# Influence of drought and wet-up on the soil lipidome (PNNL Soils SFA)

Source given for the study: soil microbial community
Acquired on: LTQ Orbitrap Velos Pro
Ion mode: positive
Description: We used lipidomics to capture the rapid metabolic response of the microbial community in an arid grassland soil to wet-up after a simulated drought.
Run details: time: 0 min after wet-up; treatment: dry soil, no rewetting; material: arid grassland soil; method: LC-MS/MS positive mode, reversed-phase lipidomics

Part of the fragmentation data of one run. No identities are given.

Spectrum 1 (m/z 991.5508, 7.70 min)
**above 20% of base peak** 507.305
**5-20%** 973.696, 972.893

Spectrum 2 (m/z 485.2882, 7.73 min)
**above 20% of base peak** 133.017, 351.124
**5-20%** 333.104, 168.977, 147.002, 335.105, 186.998, 467.219, 279.030, 303.046, 243.103
**below 5%** 285.075, 151.000, 315.144, 153.018, 138.948, 123.079

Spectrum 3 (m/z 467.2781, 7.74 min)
**above 20% of base peak** 133.056, 449.320
**5-20%** 319.160, 333.143, 147.064, 213.144, 279.168
**below 5%** 231.071, 303.244, 285.126, 281.218, 317.120

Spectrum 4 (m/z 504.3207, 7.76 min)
**above 20% of base peak** 430.215, 487.329, 486.368, 356.230
**5-20%** 430.949, 495.692, 454.374, 469.464
**below 5%** 468.451, 491.866, 476.474, 445.328

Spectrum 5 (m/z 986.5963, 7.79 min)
**above 20% of base peak** 968.730, 918.713, 628.387, 794.740, 485.448, 967.826, 537.325, 950.804, 942.732, 816.484, 972.236, 852.717, 761.606, 535.933, 502.751, 933.077, 556.348, 425.293

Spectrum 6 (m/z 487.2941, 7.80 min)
**above 20% of base peak** 133.033, 134.072, 353.180, 352.160, 469.339
**5-20%** 335.163, 470.402, 135.099, 169.050, 468.398, 170.102, 337.242, 351.214, 147.061, 334.197, 336.225, 148.124, 357.257

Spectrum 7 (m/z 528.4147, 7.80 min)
**above 20% of base peak** 528.414, 282.123, 281.127, 195.067, 283.138, 196.071
**5-20%** 197.075, 360.221, 510.345, 480.479, 359.242
**below 5%** 358.287, 149.061, 167.058, 151.141, 484.402, 150.132, 139.017

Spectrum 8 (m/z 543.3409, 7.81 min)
**above 20% of base peak** 486.340, 487.344
**5-20%** 223.098, 198.856, 430.393, 363.320, 436.525, 245.059, 309.012

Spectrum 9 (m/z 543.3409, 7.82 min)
**above 20% of base peak** 486.413, 487.382, 525.399
**5-20%** 485.422, 507.340, 524.392, 459.361, 475.321, 455.285, 404.899, 469.511
**below 5%** 483.529, 535.148, 321.178, 290.316, 526.295, 277.128, 407.347

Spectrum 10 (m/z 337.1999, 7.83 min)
**above 20% of base peak** 133.019, 189.009, 149.011, 171.114, 319.248
**5-20%** 153.018
**below 5%** 217.069, 111.127, 301.207, 320.328

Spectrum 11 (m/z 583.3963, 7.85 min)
**above 20% of base peak** 515.410, 565.433, 497.405
**5-20%** 459.347, 514.655, 307.140, 363.245, 523.280, 431.281, 375.279, 547.428, 447.340, 441.320, 564.494, 443.302, 513.454, 291.218, 357.253

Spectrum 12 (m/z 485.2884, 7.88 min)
**above 20% of base peak** 133.045, 351.159, 333.173
**5-20%** 169.042, 335.151, 147.027, 467.295, 187.006, 285.100, 303.186, 151.054
**below 5%** 315.141, 279.165, 138.994, 243.120, 153.033

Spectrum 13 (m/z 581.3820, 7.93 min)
**above 20% of base peak** 513.368, 563.403
**5-20%** 441.273, 495.358, 457.240, 445.278, 525.280, 545.420, 479.348, 512.485, 497.362, 562.434, 389.341, 373.238, 431.282
**below 5%** 509.365, 511.394, 411.293

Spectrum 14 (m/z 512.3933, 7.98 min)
**above 20% of base peak** 210.986, 344.172, 267.053
**5-20%** 494.367, 468.340, 464.358, 326.108
**below 5%** 495.305, 195.131

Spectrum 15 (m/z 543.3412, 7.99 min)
**above 20% of base peak** 525.366, 486.367, 524.505
**5-20%** 487.247, 475.283, 507.440, 485.434, 526.286, 459.227, 441.172, 419.275
**below 5%** 468.347, 515.128, 499.320, 511.285, 497.409, 407.225, 483.302

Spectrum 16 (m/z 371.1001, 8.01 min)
**above 20% of base peak** 266.998, 355.069, 285.009
**5-20%** 281.051, 149.044, 315.159, 147.080
**below 5%** 299.061, 339.038

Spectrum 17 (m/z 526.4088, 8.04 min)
**above 20% of base peak** 526.415, 281.084, 195.070
**5-20%** 358.192, 470.145, 508.439, 478.438, 509.485, 167.084, 327.160, 149.109
**below 5%** 482.431, 139.072, 290.326, 253.198, 151.151

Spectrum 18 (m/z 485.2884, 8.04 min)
**above 20% of base peak** 133.001, 351.108, 467.322
**5-20%** 333.095, 168.977, 335.104, 146.999, 187.057, 417.125, 303.192, 151.066
**below 5%** 466.548, 279.063, 243.038, 285.083, 153.056, 315.133, 138.946

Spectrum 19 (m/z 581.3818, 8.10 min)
**above 20% of base peak** 525.179, 393.085
**5-20%** 337.023, 469.117, 389.195
**below 5%** 457.258, 239.046, 373.200, 513.320, 147.117

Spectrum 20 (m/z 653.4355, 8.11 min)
**above 20% of base peak** 635.420, 585.402, 595.298
**5-20%** 617.386, 583.364, 499.386, 584.594, 636.424, 569.365, 533.267, 567.378, 566.490, 597.339, 459.329, 527.421, 506.515, 625.463, 577.393

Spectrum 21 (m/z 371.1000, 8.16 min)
**above 20% of base peak** 266.998, 355.069, 285.009
**5-20%** 281.050
**below 5%** 149.044, 299.060, 339.038, 268.978, 247.094

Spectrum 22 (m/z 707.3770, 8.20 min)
**above 20% of base peak** 639.348, 689.495, 651.281, 605.393
**5-20%** 619.332, 571.264, 583.220, 688.741, 567.296, 638.653, 581.304, 555.365, 623.294, 594.464, 499.285, 621.359, 637.279, 671.491

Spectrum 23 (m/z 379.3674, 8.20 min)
**above 20% of base peak** 361.250
**5-20%** 343.222, 362.342, 351.221
**below 5%** 319.225, 323.182, 295.068, 337.138, 320.185, 321.276, 309.260, 307.174, 111.135

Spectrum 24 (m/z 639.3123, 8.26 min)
**above 20% of base peak** 583.248, 527.185, 582.245
**5-20%** 444.403, 526.183, 488.430, 400.378, 639.313, 394.089, 293.138, 395.090, 532.457, 279.122, 445.407, 489.433, 393.086
**below 5%** 401.380, 359.184

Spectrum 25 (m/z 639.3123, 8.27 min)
**above 20% of base peak** 583.307, 621.439, 571.276
**5-20%** 582.349, 581.410, 555.299, 513.244, 444.427, 499.236
**below 5%** 488.486, 569.373, 603.396, 611.518, 527.214, 400.414, 492.332, 532.492, 620.533

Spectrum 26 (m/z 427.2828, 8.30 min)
**above 20% of base peak** 303.089, 409.269, 359.168
**5-20%** 371.216, 357.154, 391.247
**below 5%** 381.247

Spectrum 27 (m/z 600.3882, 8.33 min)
**above 20% of base peak** 582.498, 515.362, 583.395, 565.445, 497.307, 532.396
**5-20%** 564.718, 581.529, 409.362, 514.519, 477.331, 261.172, 427.273, 459.431, 498.281, 243.244, 547.440, 431.357

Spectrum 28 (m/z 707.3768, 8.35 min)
**above 20% of base peak** 639.284, 689.465, 651.349
**5-20%** 605.301, 619.347, 571.282, 583.249, 567.246, 688.529, 594.462, 581.274, 623.371, 555.232, 637.376, 671.550, 499.222, 621.346
**below 5%** 690.491

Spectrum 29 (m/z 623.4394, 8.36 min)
**above 20% of base peak** 565.385, 547.371, 605.443
**5-20%** 555.382, 479.259
**below 5%** 587.423, 567.400

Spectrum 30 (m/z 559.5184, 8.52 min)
**above 20% of base peak** 280.198, 541.394
**5-20%** 263.149, 245.152, 491.416
**below 5%** 523.410, 542.457, 503.266

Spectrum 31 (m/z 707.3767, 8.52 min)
**above 20% of base peak** 639.289, 689.493, 594.512, 651.341, 571.333, 688.715, 605.311
**5-20%** 619.407, 583.261, 567.245, 463.384, 581.352, 623.432, 555.353, 621.397, 637.491, 576.452, 649.479

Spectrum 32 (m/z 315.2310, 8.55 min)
**above 20% of base peak** 191.027, 297.242, 241.087, 245.179, 219.120, 296.224, 231.061, 259.118, 187.118, 149.155, 185.089, 269.134
**5-20%** 227.004, 199.161, 189.139, 213.045, 233.114, 163.143

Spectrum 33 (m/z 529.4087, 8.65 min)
**above 20% of base peak** 511.445, 437.412, 455.425, 381.384
**below 5%** 399.361, 473.360, 472.399, 363.389

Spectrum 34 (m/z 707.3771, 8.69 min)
**above 20% of base peak** 689.538, 639.374, 571.313, 594.561, 688.663, 651.332, 605.340
**5-20%** 567.340, 583.344, 463.403, 619.436, 581.345, 623.351, 638.598, 671.536, 576.495, 637.455, 649.387

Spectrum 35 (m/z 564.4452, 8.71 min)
**above 20% of base peak** 496.353, 546.396, 497.376, 529.435, 547.450, 495.468, 441.358
**5-20%** 480.404, 481.554, 428.326, 429.363, 478.509, 528.530, 440.237, 423.285, 357.218, 509.500, 360.304

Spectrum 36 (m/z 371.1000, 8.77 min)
**above 20% of base peak** 266.998, 355.069, 285.009, 315.158
**5-20%** 259.096, 147.080, 281.050, 247.095
**below 5%** 149.045, 339.038, 299.063, 353.169, 165.091

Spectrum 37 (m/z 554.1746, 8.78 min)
**above 20% of base peak** 485.416, 486.384, 536.477, 429.316, 535.504, 430.302
**5-20%** 361.276, 417.362, 418.308, 484.524, 362.319, 359.349, 467.354, 483.426, 341.322, 360.288
**below 5%** 537.488, 428.297

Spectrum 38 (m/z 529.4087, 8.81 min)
**above 20% of base peak** 511.413, 437.391, 455.404, 381.347
**below 5%** 399.289, 473.381, 469.368, 493.434, 363.308

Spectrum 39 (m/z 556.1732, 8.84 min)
**above 20% of base peak** 538.416, 496.392, 537.395, 488.344, 495.354, 487.352
**5-20%** 512.370, 373.048, 520.534, 539.431, 470.430, 521.244, 511.391, 500.260, 432.343, 519.503, 514.384, 471.390

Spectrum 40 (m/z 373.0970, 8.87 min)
**above 20% of base peak** 357.067, 268.995, 287.006
**5-20%** 266.998, 267.999, 283.262, 285.009, 286.008, 355.189, 235.096, 284.266, 283.047, 373.093, 341.037
**below 5%** 289.142, 317.134, 149.043, 217.083

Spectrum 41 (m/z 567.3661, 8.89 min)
**above 20% of base peak** 567.361, 363.179, 375.178, 293.138, 413.230, 481.292, 499.302, 549.274, 157.086, 373.200, 431.241, 355.190, 275.127, 443.240, 411.252, 135.117, 345.169
**5-20%** 374.204

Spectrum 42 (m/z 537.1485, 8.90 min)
**above 20% of base peak** 184.073, 345.169, 104.107, 234.169
**5-20%** 327.159, 185.076, 496.317, 263.127, 518.358, 519.362
**below 5%** 95.085, 430.389, 109.101, 283.131, 123.117, 207.064, 133.100, 261.110

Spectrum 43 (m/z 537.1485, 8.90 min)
**above 20% of base peak** 519.369, 518.395, 469.293
**5-20%** 401.229, 468.447, 183.982, 345.146, 520.244, 413.303, 496.359, 477.426, 501.408, 467.294, 481.217
**below 5%** 451.372, 479.404, 491.333, 495.331

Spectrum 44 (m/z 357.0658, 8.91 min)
**above 20% of base peak** 357.067, 268.996, 287.006, 267.999
**5-20%** 266.998, 286.009, 285.009, 301.143
**below 5%** 217.085, 341.034, 273.147, 235.096, 339.192, 283.132

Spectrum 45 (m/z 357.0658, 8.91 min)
**above 20% of base peak** 268.950, 339.079, 266.946, 267.973, 301.084
**5-20%** 287.073, 273.199, 341.067, 217.017, 228.220, 235.060, 271.033
**below 5%** 329.259, 286.154, 340.156, 265.230, 283.208, 325.297

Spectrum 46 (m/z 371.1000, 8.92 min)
**above 20% of base peak** 266.998, 355.069, 285.009
**5-20%** 281.050, 149.045
**below 5%** 339.037, 268.979, 299.060

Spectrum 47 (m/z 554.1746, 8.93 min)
**above 20% of base peak** 487.307, 537.370, 495.287, 486.336, 519.502, 536.608, 372.085, 431.237
**5-20%** 371.223, 511.398, 513.365, 499.364, 419.297, 429.164, 538.406, 485.520, 430.390, 418.393

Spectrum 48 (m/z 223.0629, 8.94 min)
**above 20% of base peak** 207.032, 223.064
**5-20%** 209.011, 167.034, 178.964, 196.975
**below 5%** 205.086

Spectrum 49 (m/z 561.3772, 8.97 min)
**above 20% of base peak** 176.983
**5-20%** 144.965, 251.026, 543.412
**below 5%** 493.305, 487.382

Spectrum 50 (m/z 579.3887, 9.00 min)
**above 20% of base peak** 561.425, 511.380, 493.350
**5-20%** 369.188, 455.370, 560.435, 443.305, 510.592, 387.254, 425.315, 477.376, 509.381, 357.207, 543.470, 427.321, 359.245, 495.322, 523.410

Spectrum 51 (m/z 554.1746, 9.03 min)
**above 20% of base peak** 486.323, 485.316, 536.442, 535.433
**5-20%** 418.317, 430.258, 497.281, 498.269, 537.421, 429.274, 417.290, 484.335, 362.242, 361.283, 371.145, 518.505, 360.273, 495.305

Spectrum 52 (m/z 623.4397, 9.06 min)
**above 20% of base peak** 565.366, 605.432
**5-20%** 555.427, 510.327, 479.354
**below 5%** 606.382, 567.288, 604.826, 587.420, 563.584, 566.106, 614.957

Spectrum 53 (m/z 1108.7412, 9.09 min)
**above 20% of base peak** 1090.833, 661.436, 643.400
**5-20%** 799.660, 943.799, 1076.702, 1072.839, 830.648, 1040.686, 1064.897, 1039.614, 1038.781, 1050.817, 717.442, 627.569
**below 5%** 1091.892, 972.547, 970.739

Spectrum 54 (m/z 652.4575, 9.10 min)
**above 20% of base peak** 482.312, 634.497
**5-20%** 464.320, 584.484, 616.521
**below 5%** 482.942

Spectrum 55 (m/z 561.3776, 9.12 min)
**above 20% of base peak** 177.041
**5-20%** 543.495, 144.981, 251.089, 493.371
**below 5%** 542.722, 487.397

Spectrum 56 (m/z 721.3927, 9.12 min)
**above 20% of base peak** 653.321, 703.517, 619.391, 585.274, 581.312, 637.327, 665.374, 702.676
**5-20%** 569.323, 597.321, 513.265, 663.656, 685.613, 635.463
**below 5%** 651.563, 608.456, 563.223, 654.090

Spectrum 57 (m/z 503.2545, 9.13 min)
**above 20% of base peak** 133.020, 485.373
**5-20%** 444.321, 369.105, 484.478, 186.985, 426.365, 435.307, 486.413, 467.313
**below 5%** 447.247, 205.094, 243.087, 147.023

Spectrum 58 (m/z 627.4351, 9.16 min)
**above 20% of base peak** 609.469, 569.443
**5-20%** 591.483, 559.270, 568.806, 608.678, 571.394, 610.450
**below 5%** 503.308, 595.535, 423.145, 567.564, 555.343, 599.483

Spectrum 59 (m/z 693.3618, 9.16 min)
**above 20% of base peak** 675.497, 625.382, 605.369, 674.573, 637.380
**5-20%** 635.486, 569.326, 657.511, 624.472, 567.342, 623.502, 557.332, 591.417, 607.393, 609.426, 676.339, 184.078, 649.502

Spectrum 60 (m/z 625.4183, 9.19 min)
**above 20% of base peak** 279.123, 499.196, 569.233, 295.194, 135.117, 432.685, 310.225, 281.838, 329.136, 187.965, 304.292, 345.172

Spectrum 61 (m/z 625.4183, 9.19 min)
**above 20% of base peak** 607.411, 567.370, 569.177
**5-20%** 557.299, 589.447, 499.212, 606.516, 566.523, 608.363, 537.412, 549.401, 501.253, 593.381, 555.335
**below 5%** 579.478, 539.413, 556.408, 597.488

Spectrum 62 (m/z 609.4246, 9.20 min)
**above 20% of base peak** 551.357, 591.475
**5-20%** 590.733, 541.387, 573.448, 353.225
**below 5%** 552.150, 577.455, 483.433, 553.351, 592.472

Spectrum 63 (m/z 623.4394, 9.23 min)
**above 20% of base peak** 565.378, 605.450
**5-20%** 555.358, 567.237
**below 5%** 587.456, 579.424, 497.302, 606.400, 479.281, 563.522, 510.407, 507.339, 547.442

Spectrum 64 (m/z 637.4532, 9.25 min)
**above 20% of base peak** 561.368, 619.474, 579.339
**5-20%** 493.291, 569.289
**below 5%** 425.311, 303.127, 618.522, 581.360

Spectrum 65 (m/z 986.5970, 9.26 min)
**above 20% of base peak** 968.564, 132.102, 314.921, 460.232, 677.613, 796.186, 528.452, 440.131, 113.976, 423.209, 486.933, 182.954, 252.924, 556.138, 197.096, 190.081

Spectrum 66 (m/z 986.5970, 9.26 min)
**above 20% of base peak** 968.751, 967.873
**5-20%** 928.538, 483.285, 969.703, 950.825, 918.680, 954.814, 951.762, 950.037, 917.707, 730.618
**below 5%** 926.852, 958.717, 910.799, 942.770, 902.708, 661.454

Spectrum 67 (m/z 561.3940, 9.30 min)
**above 20% of base peak** 493.383, 543.468, 425.298, 177.040, 303.145
**5-20%** 437.306, 369.257, 542.497, 427.302, 491.410, 492.527, 371.186, 475.372, 423.339, 505.369
**below 5%** 525.447, 144.998, 407.292

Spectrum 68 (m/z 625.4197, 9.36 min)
**above 20% of base peak** 607.466, 567.419
**5-20%** 557.370, 569.333, 589.506, 597.409, 512.326, 606.445, 579.333, 608.472, 501.381, 347.209
**below 5%** 565.493, 499.503, 581.499, 593.526, 526.464, 616.204

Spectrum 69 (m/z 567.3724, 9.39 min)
**above 20% of base peak** 375.215, 357.205
**5-20%** 285.148, 359.221, 341.211, 443.278, 291.159, 303.158, 135.117, 345.205, 235.096, 273.148
**below 5%** 429.263, 363.182, 219.101, 431.278, 293.138, 413.231

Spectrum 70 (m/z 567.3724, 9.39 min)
**above 20% of base peak** 499.384, 443.333, 549.448, 431.316
**5-20%** 498.586, 375.260, 523.385, 359.252, 481.388, 341.228, 511.374, 548.640
**below 5%** 497.442, 363.222

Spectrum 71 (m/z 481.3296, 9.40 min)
**above 20% of base peak** 413.211, 463.323, 357.174
**5-20%** 345.169, 273.085, 411.252, 289.083
**below 5%** 425.236, 481.336

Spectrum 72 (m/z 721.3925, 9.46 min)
**above 20% of base peak** 653.288, 703.526, 619.330, 702.672, 581.266, 665.268, 585.328
**5-20%** 637.304, 597.324, 685.518, 513.228, 569.301, 608.564, 635.414, 663.518, 651.482
**below 5%** 662.879, 622.524

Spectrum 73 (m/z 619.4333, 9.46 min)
**above 20% of base peak** 493.369, 495.324, 551.376, 601.481, 563.351
**5-20%** 347.177, 415.236, 549.367, 343.230
**below 5%** 345.210, 583.395, 291.135, 600.648, 483.375

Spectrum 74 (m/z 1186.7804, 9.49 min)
**above 20% of base peak** 920.694, 1041.717, 775.584, 1019.787
**5-20%** 1168.829, 555.402, 906.700, 793.586, 394.293, 700.505, 1087.764, 648.493, 874.681, 898.678, 539.439, 761.617
**below 5%** 1059.821, 928.659
